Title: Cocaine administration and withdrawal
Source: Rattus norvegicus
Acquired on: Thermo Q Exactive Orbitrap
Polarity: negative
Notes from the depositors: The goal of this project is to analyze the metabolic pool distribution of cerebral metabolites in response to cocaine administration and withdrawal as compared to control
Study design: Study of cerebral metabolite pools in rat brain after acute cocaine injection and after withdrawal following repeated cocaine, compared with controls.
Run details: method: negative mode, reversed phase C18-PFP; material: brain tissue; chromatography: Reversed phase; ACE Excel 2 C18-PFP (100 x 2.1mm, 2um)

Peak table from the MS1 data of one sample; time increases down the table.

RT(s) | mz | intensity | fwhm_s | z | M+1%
92 | 736.1 | 2.3e4 | 2 | 1 | 28
92 | 444.2 | 1.5e4 | 2 | - | -
92 | 606.2 | 8.3e3 | 2 | - | -
92 | 330.1 | 2.2e4 | 2 | - | -
92 | 712.1 | 1.6e4 | 3 | - | -
92 | 551.0 | 1.4e4 | 3 | 1 | 36
92 | 865.7 | 9.8e3 | 2 | 1 | 43
92 | 256.2 | 9.2e3 | 2 | - | -
92 | 638.3 | 7.2e3 | 2 | - | -
93 | 135.0 | 4.9e4 | 2 | 1 | 8
93 | 208.0 | 3.0e4 | 2 | 1 | 12
93 | 543.9 | 1.8e4 | 2 | 1 | 29
93 | 598.0 | 1.2e4 | 2 | 1 | 47
93 | 825.0 | 6.6e3 | 2 | - | -
93 | 743.7 | 6.4e3 | 3 | - | -
93 | 557.2 | 5.6e3 | 3 | - | -
94 | 859.0 | 3.7e4 | 2 | 1 | 41
94 | 591.2 | 3.5e4 | 2 | 1 | 26
94 | 229.0 | 2.2e4 | 2 | 1 | 17
94 | 420.1 | 1.8e4 | 2 | 1 | 21
94 | 964.8 | 8.8e3 | 4 | - | -
94 | 719.2 | 5.9e3 | 2 | - | -
94 | 713.1 | 5.5e3 | 4 | 1 | 48
94 | 372.2 | 2.6e4 | 2 | 1 | 18
94 | 663.9 | 1.6e4 | 2 | 1 | 28
94 | 753.1 | 1.6e4 | 2 | 1 | 45
94 | 393.1 | 1.3e4 | 1 | - | -
94 | 810.1 | 1.3e4 | 4 | - | -
94 | 760.4 | 8.2e3 | 2 | - | -
94 | 232.2 | 5.7e3 | 2 | - | -
94 | 761.1 | 3.4e4 | 1 | 1 | 39
94 | 369.2 | 2.1e4 | 2 | - | -
94 | 409.2 | 1.0e4 | 2 | 1 | 22
94 | 972.1 | 9.7e3 | 2 | - | -
94 | 243.1 | 7.0e3 | 2 | - | -
94 | 287.1 | 6.7e3 | 1 | - | -
94 | 668.0 | 6.2e3 | 3 | - | -
94 | 235.1 | 6.2e3 | 2 | - | -
95 | 259.2 | 4.0e4 | 2 | 1 | 18
95 | 170.0 | 3.7e4 | 2 | - | -
95 | 946.0 | 1.5e4 | 4 | 1 | 35
95 | 825.1 | 1.4e4 | 2 | 1 | 54
95 | 564.4 | 9.3e3 | 3 | - | -
95 | 663.0 | 8.8e3 | 4 | - | -
95 | 364.1 | 7.4e3 | 2 | - | -
95 | 934.8 | 5.7e3 | 3 | - | -
95 | 849.0 | 3.3e4 | 1 | 1 | 42
95 | 694.9 | 2.0e4 | 2 | 1 | 40
95 | 895.9 | 1.2e4 | 2 | 1 | 40
95 | 650.2 | 1.0e4 | 2 | - | -
95 | 328.0 | 9.7e3 | 2 | - | -
95 | 141.5 | 9.1e3 | 1 | - | -
95 | 453.3 | 8.7e3 | 2 | - | -
95 | 485.9 | 7.3e3 | 2 | - | -
95 | 587.1 | 7.0e3 | 2 | - | -
95 | 288.1 | 6.0e3 | 3 | 1 | 32
96 | 316.2 | 1.8e4 | 2 | - | -
96 | 330.1 | 1.0e4 | 2 | - | -
96 | 870.1 | 9.6e3 | 3 | 1 | 59
96 | 979.0 | 9.1e3 | 3 | - | -
96 | 665.8 | 6.8e3 | 3 | - | -
96 | 949.0 | 6.4e3 | 2 | 1 | 52
96 | 240.1 | 6.3e3 | 2 | - | -
96 | 383.2 | 2.5e4 | 2 | 1 | 20
96 | 228.1 | 1.3e4 | 2 | - | -
96 | 327.2 | 1.2e4 | 2 | - | -
96 | 315.1 | 7.3e3 | 2 | - | -
97 | 435.1 | 1.3e4 | 4 | - | -
97 | 393.1 | 1.3e4 | 2 | 1 | 28
97 | 256.2 | 8.2e3 | 3 | - | -
97 | 341.2 | 5.8e3 | 2 | - | -
97 | 452.1 | 1.0e4 | 8 | - | -
97 | 245.1 | 8.7e3 | 3 | 1 | 15
97 | 325.1 | 7.7e3 | 2 | - | -
97 | 162.1 | 7.2e3 | 2 | - | -
97 | 436.2 | 6.6e3 | 2 | - | -
97 | 876.4 | 5.7e3 | 3 | 1 | 79
98 | 542.2 | 1.6e4 | 2 | 1 | 27
98 | 137.0 | 1.0e4 | 5 | - | -
98 | 590.1 | 8.9e3 | 4 | - | -
98 | 454.2 | 8.7e3 | 2 | - | -
98 | 291.3 | 5.4e3 | 2 | - | -
98 | 344.1 | 4.4e4 | 2 | 1 | 24
98 | 677.3 | 7.5e3 | 2 | 1 | 43
98 | 386.2 | 5.6e3 | 3 | - | -
98 | 971.6 | 5.4e3 | 3 | - | -
99 | 210.0 | 4.7e4 | 2 | 1 | 14
99 | 164.1 | 2.6e4 | 2 | - | -
99 | 316.1 | 2.3e4 | 2 | - | -
99 | 274.2 | 1.6e4 | 2 | 1 | 17
99 | 192.1 | 1.0e4 | 2 | - | -
99 | 317.1 | 9.9e3 | 2 | - | -
99 | 650.2 | 9.7e3 | 2 | 1 | 57
99 | 434.2 | 8.5e3 | 10 | - | -
99 | 619.0 | 5.5e3 | 2 | - | -
99 | 437.3 | 5.2e4 | 2 | 1 | 24
99 | 488.1 | 2.1e4 | 4 | - | -
99 | 464.2 | 1.1e4 | 2 | - | -
100 | 269.1 | 9.2e3 | 2 | - | -
100 | 418.2 | 7.5e3 | 2 | - | -
100 | 174.1 | 6.7e3 | 3 | - | -
100 | 242.0 | 5.6e3 | 2 | - | -
100 | 176.0 | 4.6e4 | 3 | 1 | 13
100 | 250.1 | 4.3e4 | 2 | - | -
100 | 266.1 | 2.4e4 | 2 | - | -
100 | 227.1 | 1.4e4 | 2 | - | -
100 | 175.0 | 1.2e4 | 3 | - | -
100 | 500.1 | 9.2e3 | 2 | 1 | 46
100 | 520.0 | 9.1e3 | 3 | - | -
100 | 955.4 | 8.7e3 | 2 | - | -
100 | 466.2 | 6.8e3 | 5 | - | -
101 | 400.1 | 3.6e4 | 2 | 1 | 20
101 | 160.0 | 3.5e4 | 2 | 1 | 20
101 | 259.1 | 1.6e4 | 2 | - | -
101 | 475.2 | 1.1e4 | 2 | - | -
101 | 350.2 | 7.1e3 | 2 | - | -
101 | 395.2 | 3.1e4 | 2 | 1 | 18
101 | 263.2 | 8.8e3 | 2 | - | -
101 | 489.1 | 7.9e3 | 4 | - | -
102 | 314.1 | 2.5e4 | 2 | 1 | 23
102 | 229.2 | 1.4e4 | 2 | - | -
102 | 761.3 | 8.6e3 | 2 | 1 | 32
102 | 244.2 | 6.9e3 | 2 | - | -
102 | 635.3 | 5.9e3 | 3 | 1 | 52
102 | 257.1 | 2.2e4 | 2 | - | -
102 | 331.1 | 1.8e4 | 2 | 1 | 26
102 | 194.1 | 1.7e4 | 2 | 1 | 24
102 | 477.2 | 7.5e3 | 2 | - | -
102 | 375.2 | 6.2e3 | 2 | - | -
102 | 497.1 | 5.4e3 | 5 | - | -
103 | 496.1 | 9.8e3 | 3 | - | -
103 | 281.2 | 9.6e3 | 3 | - | -
103 | 274.1 | 9.6e3 | 2 | - | -
103 | 454.2 | 7.5e3 | 3 | - | -
103 | 499.2 | 7.4e3 | 2 | - | -
103 | 447.3 | 7.2e3 | 3 | - | -
103 | 258.2 | 2.7e4 | 2 | - | -
103 | 876.2 | 1.0e4 | 2 | - | -
103 | 877.3 | 9.3e3 | 2 | 1 | 51
104 | 410.1 | 4.1e4 | 2 | 1 | 27
104 | 288.0 | 3.8e4 | 2 | - | -
104 | 400.1 | 3.1e4 | 2 | 1 | 28
104 | 549.2 | 9.8e3 | 2 | 1 | 29
104 | 221.2 | 6.1e3 | 2 | - | -
104 | 362.2 | 2.3e4 | 2 | - | -
104 | 256.2 | 1.4e4 | 4 | - | -
104 | 469.3 | 9.4e3 | 2 | 1 | 30
104 | 383.2 | 2.1e4 | 2 | - | -
104 | 692.1 | 1.1e4 | 4 | 1 | 53
104 | 396.3 | 7.5e3 | 2 | - | -
105 | 208.1 | 2.7e4 | 3 | 1 | 14
105 | 535.0 | 1.9e4 | 1 | 1 | 34
105 | 558.9 | 1.2e4 | 3 | - | -
105 | 365.1 | 8.7e3 | 2 | - | -
105 | 557.2 | 7.9e3 | 3 | 1 | 40
105 | 160.0 | 7.7e3 | 2 | - | -
105 | 696.0 | 7.0e3 | 2 | 1 | 36
105 | 694.1 | 7.0e3 | 1 | 1 | 49
106 | 426.2 | 5.1e4 | 2 | 1 | 20
106 | 313.1 | 2.4e4 | 2 | - | -
106 | 560.0 | 1.8e4 | 2 | 1 | 39
106 | 718.7 | 5.8e3 | 3 | - | -
106 | 243.2 | 5.7e3 | 2 | - | -
106 | 352.1 | 9.0e3 | 3 | - | -
106 | 206.0 | 7.5e3 | 2 | - | -
106 | 436.2 | 6.5e3 | 2 | 1 | 46
106 | 661.4 | 5.9e3 | 3 | - | -
107 | 202.2 | 3.4e4 | 2 | 1 | 15
107 | 661.9 | 2.2e4 | 1 | 1 | 30
107 | 609.3 | 2.1e4 | 2 | 1 | 22
107 | 200.1 | 1.6e4 | 2 | 1 | 24
107 | 130.1 | 1.6e4 | 2 | - | -
107 | 390.2 | 1.3e4 | 3 | 1 | 21
107 | 684.3 | 1.0e4 | 2 | - | -
107 | 977.0 | 9.8e3 | 3 | 1 | 87
107 | 647.2 | 6.7e3 | 3 | - | -
107 | 916.3 | 6.3e3 | 3 | 1 | 44
107 | 522.2 | 5.9e3 | 3 | - | -
107 | 900.1 | 3.8e4 | 2 | 1 | 70
107 | 607.2 | 3.3e4 | 2 | 1 | 30
107 | 458.2 | 1.1e4 | 2 | - | -
107 | 593.3 | 8.8e3 | 2 | 1 | 39
107 | 551.1 | 7.0e3 | 3 | - | -
108 | 922.3 | 6.6e3 | 4 | 1 | 74
108 | 366.1 | 5.4e3 | 2 | - | -
108 | 281.1 | 2.4e4 | 2 | - | -
109 | 971.1 | 8.1e3 | 3 | 1 | 50
109 | 187.1 | 6.8e3 | 2 | - | -
109 | 428.2 | 6.4e3 | 4 | - | -
109 | 243.1 | 4.0e4 | 2 | 1 | 12
109 | 153.1 | 1.5e4 | 2 | - | -
109 | 489.1 | 1.1e4 | 2 | - | -
109 | 483.9 | 7.4e3 | 2 | - | -
109 | 474.0 | 6.8e3 | 2 | - | -
109 | 443.2 | 7.3e3 | 3 | - | -
109 | 444.1 | 7.1e3 | 2 | - | -
110 | 364.2 | 2.5e4 | 2 | - | -
110 | 240.1 | 8.3e3 | 1 | - | -
110 | 341.1 | 2.0e4 | 2 | 1 | 19
111 | 270.1 | 1.1e4 | 2 | - | -
111 | 304.1 | 7.9e3 | 2 | - | -
111 | 692.3 | 7.6e3 | 5 | - | -
111 | 286.1 | 8.9e3 | 2 | - | -
111 | 705.2 | 8.5e3 | 2 | 1 | 42
111 | 374.1 | 8.4e3 | 3 | 1 | 35
112 | 272.1 | 4.0e4 | 2 | 1 | 12
112 | 704.3 | 1.0e4 | 2 | - | -
112 | 593.1 | 6.5e3 | 2 | 1 | 60
112 | 530.3 | 1.3e4 | 3 | - | -
112 | 241.1 | 9.0e3 | 3 | - | -
113 | 499.2 | 3.6e4 | 2 | 1 | 31
113 | 356.0 | 2.1e4 | 2 | 1 | 24
113 | 488.1 | 1.9e4 | 2 | - | -
113 | 285.0 | 1.5e4 | 3 | - | -
113 | 650.3 | 6.1e3 | 5 | - | -
113 | 283.2 | 5.8e3 | 5 | - | -
113 | 125.0 | 5.5e3 | 2 | - | -
113 | 526.3 | 2.9e4 | 2 | 1 | 25
113 | 331.1 | 1.9e4 | 2 | - | -
113 | 274.2 | 1.8e4 | 2 | - | -
113 | 332.2 | 1.4e4 | 2 | 1 | 34
113 | 414.2 | 1.2e4 | 2 | - | -
113 | 520.2 | 1.0e4 | 3 | - | -
113 | 529.2 | 9.2e3 | 2 | - | -
113 | 686.4 | 7.0e3 | 3 | 1 | 39
113 | 239.1 | 6.1e3 | 2 | - | -
113 | 769.3 | 6.1e3 | 4 | - | -
113 | 753.2 | 6.0e3 | 8 | - | -
113 | 405.2 | 5.6e3 | 5 | - | -
113 | 965.2 | 5.5e3 | 5 | - | -
113 | 415.2 | 5.5e3 | 5 | - | -
114 | 218.1 | 4.3e4 | 1 | - | -
114 | 215.1 | 3.4e4 | 2 | - | -
114 | 540.4 | 2.7e4 | 2 | 1 | 46
114 | 358.2 | 2.4e4 | 2 | - | -
114 | 308.2 | 1.9e4 | 6 | 1 | 23
114 | 385.3 | 1.7e4 | 2 | 1 | 39
114 | 367.3 | 1.3e4 | 2 | - | -
114 | 551.2 | 1.3e4 | 4 | 1 | 43
114 | 716.4 | 1.1e4 | 2 | - | -
114 | 231.2 | 1.0e4 | 2 | - | -
114 | 253.2 | 9.3e3 | 2 | - | -
114 | 154.1 | 9.1e3 | 2 | - | -
114 | 560.3 | 8.2e3 | 1 | - | -
114 | 596.3 | 7.9e3 | 3 | 1 | 52
114 | 491.1 | 7.9e3 | 2 | 1 | 44
114 | 388.2 | 7.4e3 | 3 | - | -
114 | 387.3 | 7.3e3 | 2 | - | -
114 | 580.4 | 6.8e3 | 3 | - | -
114 | 736.4 | 6.1e3 | 3 | - | -
114 | 256.2 | 6.0e3 | 3 | - | -
114 | 613.3 | 5.8e3 | 3 | 1 | 50
114 | 420.3 | 5.5e3 | 2 | - | -
114 | 249.1 | 2.2e4 | 2 | 1 | 19
114 | 187.1 | 1.8e4 | 2 | 1 | 21
114 | 315.2 | 1.3e4 | 2 | 1 | 35
114 | 359.2 | 1.2e4 | 3 | - | -
114 | 894.4 | 1.1e4 | 2 | 1 | 42
114 | 170.3 | 9.7e3 | 3 | - | -
114 | 745.9 | 9.6e3 | 3 | - | -
114 | 344.2 | 8.7e3 | 3 | - | -
114 | 521.3 | 7.9e3 | 3 | - | -
114 | 592.3 | 6.9e3 | 3 | - | -
114 | 364.2 | 6.2e3 | 2 | - | -
114 | 735.3 | 5.9e3 | 4 | - | -
114 | 299.2 | 5.9e3 | 2 | - | -
114 | 559.2 | 5.6e3 | 3 | - | -
114 | 956.2 | 5.5e3 | 3 | 1 | 47
115 | 272.1 | 1.8e4 | 2 | - | -
115 | 311.1 | 1.7e4 | 2 | 1 | 25
115 | 523.2 | 1.4e4 | 1 | 1 | 47
115 | 240.1 | 1.3e4 | 2 | - | -
115 | 379.2 | 9.1e3 | 3 | 1 | 41
115 | 858.5 | 7.0e3 | 3 | 1 | 49
115 | 361.2 | 5.7e3 | 2 | - | -
115 | 532.4 | 5.6e3 | 3 | - | -
115 | 409.2 | 5.5e3 | 7 | - | -
115 | 476.2 | 5.4e3 | 3 | - | -
115 | 647.0 | 9.9e3 | 4 | - | -
115 | 858.2 | 9.3e3 | 5 | 1 | 68
115 | 901.1 | 8.7e3 | 5 | 1 | 33
115 | 735.9 | 7.2e3 | 2 | - | -
115 | 463.3 | 6.6e3 | 4 | - | -
115 | 743.4 | 5.9e3 | 5 | - | -
115 | 737.2 | 5.8e3 | 5 | - | -
115 | 377.2 | 5.8e3 | 2 | - | -
115 | 691.5 | 5.5e3 | 4 | - | -
115 | 369.1 | 3.6e4 | 2 | 1 | 20
115 | 322.1 | 3.0e4 | 1 | 1 | 19
115 | 328.9 | 1.8e4 | 2 | 1 | 19
115 | 516.3 | 1.5e4 | 2 | 1 | 53
115 | 683.1 | 1.2e4 | 2 | - | -
115 | 438.3 | 9.1e3 | 3 | - | -
115 | 301.2 | 8.8e3 | 4 | 1 | 25
115 | 684.1 | 8.7e3 | 2 | - | -
115 | 351.1 | 6.8e3 | 3 | - | -
115 | 518.2 | 6.6e3 | 2 | - | -
115 | 536.3 | 6.5e3 | 2 | - | -
115 | 326.1 | 6.3e3 | 2 | - | -
115 | 147.1 | 5.7e3 | 2 | - | -
115 | 996.4 | 5.6e3 | 2 | - | -
116 | 293.1 | 3.0e4 | 2 | - | -
116 | 375.1 | 1.1e4 | 2 | 1 | 24
116 | 940.1 | 9.0e3 | 3 | - | -
116 | 300.2 | 8.6e3 | 5 | - | -
116 | 900.7 | 7.0e3 | 4 | 1 | 41
116 | 355.2 | 5.5e3 | 3 | - | -
117 | 675.3 | 7.4e3 | 3 | 1 | 69
117 | 434.1 | 3.2e4 | 2 | 1 | 20
117 | 387.1 | 1.9e4 | 2 | 1 | 28
117 | 402.1 | 6.3e3 | 3 | - | -
118 | 178.1 | 1.4e4 | 2 | - | -
118 | 842.4 | 7.2e3 | 6 | 1 | 47
118 | 134.0 | 1.2e4 | 2 | - | -
118 | 489.1 | 1.0e4 | 2 | - | -
118 | 285.1 | 6.1e3 | 2 | - | -
119 | 361.1 | 1.8e4 | 2 | 1 | 21
119 | 300.2 | 1.0e4 | 2 | - | -
119 | 319.1 | 1.3e4 | 3 | - | -
119 | 410.2 | 8.3e3 | 2 | - | -
119 | 639.3 | 5.4e3 | 5 | - | -
120 | 194.0 | 3.5e4 | 2 | 1 | 14
120 | 477.2 | 1.6e4 | 2 | 1 | 39
120 | 267.1 | 7.7e3 | 3 | - | -
120 | 702.2 | 7.6e3 | 4 | 1 | 70
120 | 411.2 | 5.8e3 | 2 | - | -
121 | 592.1 | 4.1e4 | 3 | 1 | 24
121 | 475.2 | 1.3e4 | 3 | 1 | 38
121 | 614.2 | 7.8e3 | 3 | 1 | 38
121 | 725.1 | 5.9e3 | 3 | - | -
121 | 439.2 | 5.5e3 | 6 | - | -
121 | 690.1 | 5.4e3 | 4 | 1 | 52
121 | 215.1 | 1.2e4 | 2 | - | -
121 | 637.1 | 1.0e4 | 2 | - | -
121 | 961.7 | 5.8e3 | 3 | - | -
122 | 178.1 | 1.0e4 | 2 | - | -
122 | 415.6 | 7.5e3 | 4 | - | -
122 | 416.2 | 3.0e4 | 2 | 1 | 28
122 | 311.1 | 6.5e3 | 2 | - | -
122 | 858.4 | 5.9e3 | 3 | - | -
122 | 331.1 | 2.4e4 | 2 | 1 | 25
122 | 438.0 | 8.2e3 | 3 | - | -
122 | 406.3 | 7.8e3 | 2 | - | -
122 | 179.1 | 7.6e3 | 2 | - | -
123 | 754.1 | 4.0e4 | 2 | 1 | 41
123 | 411.2 | 2.0e4 | 2 | - | -
123 | 692.1 | 2.0e4 | 2 | 1 | 39
123 | 622.2 | 6.2e3 | 3 | 1 | 59
123 | 425.3 | 5.8e3 | 2 | - | -
123 | 337.2 | 2.5e4 | 2 | 1 | 14
123 | 776.4 | 2.4e4 | 2 | - | -
123 | 540.3 | 2.2e4 | 3 | 1 | 49
123 | 930.0 | 1.1e4 | 2 | - | -
123 | 564.0 | 1.0e4 | 2 | - | -
123 | 616.2 | 9.1e3 | 3 | - | -
123 | 430.2 | 7.9e3 | 3 | - | -
123 | 494.2 | 6.6e3 | 4 | - | -
124 | 182.1 | 1.4e4 | 2 | - | -
124 | 129.1 | 7.0e3 | 11 | - | -
124 | 761.2 | 5.4e3 | 1 | - | -
124 | 680.3 | 4.6e4 | 2 | 1 | 40
124 | 549.2 | 2.6e4 | 2 | 1 | 30
124 | 502.1 | 1.3e4 | 2 | 1 | 27
124 | 315.1 | 1.1e4 | 2 | - | -
124 | 702.3 | 6.3e3 | 3 | - | -
124 | 486.3 | 5.8e3 | 2 | 1 | 46
125 | 309.1 | 2.6e4 | 2 | 1 | 31
125 | 395.2 | 1.7e4 | 2 | - | -
125 | 434.2 | 1.0e4 | 2 | 1 | 42
125 | 632.3 | 6.7e3 | 2 | - | -
125 | 221.2 | 6.3e3 | 2 | - | -
125 | 348.1 | 5.5e3 | 4 | - | -
125 | 584.1 | 5.4e3 | 2 | 1 | 51
126 | 144.1 | 5.0e4 | 2 | 1 | 16
126 | 653.0 | 1.6e4 | 4 | 1 | 36
126 | 864.0 | 1.5e4 | 2 | 1 | 52
126 | 399.1 | 1.4e4 | 2 | 1 | 25
126 | 514.4 | 1.3e4 | 3 | - | -
126 | 726.0 | 9.1e3 | 2 | - | -
126 | 675.3 | 8.4e3 | 2 | - | -
126 | 376.8 | 4.2e4 | 2 | 1 | 22
126 | 689.6 | 1.4e4 | 3 | 1 | 53
126 | 181.0 | 1.2e4 | 2 | - | -
126 | 537.1 | 1.1e4 | 3 | - | -
126 | 143.1 | 1.0e4 | 5 | - | -
126 | 539.1 | 9.7e3 | 3 | - | -
126 | 728.1 | 7.8e3 | 2 | - | -
126 | 538.1 | 7.2e3 | 3 | - | -
126 | 236.1 | 6.6e3 | 2 | - | -
127 | 212.0 | 3.1e4 | 2 | 1 | 18
127 | 260.1 | 2.3e4 | 2 | 1 | 17
127 | 690.0 | 9.1e3 | 3 | - | -
127 | 676.4 | 6.5e3 | 6 | - | -
127 | 576.2 | 2.7e4 | 2 | 1 | 22
127 | 551.3 | 1.2e4 | 2 | 1 | 29
127 | 719.4 | 1.0e4 | 3 | - | -
127 | 707.2 | 1.0e4 | 3 | - | -
127 | 743.0 | 5.6e3 | 3 | - | -
127 | 545.0 | 2.9e4 | 2 | 1 | 33
127 | 645.0 | 1.2e4 | 2 | - | -
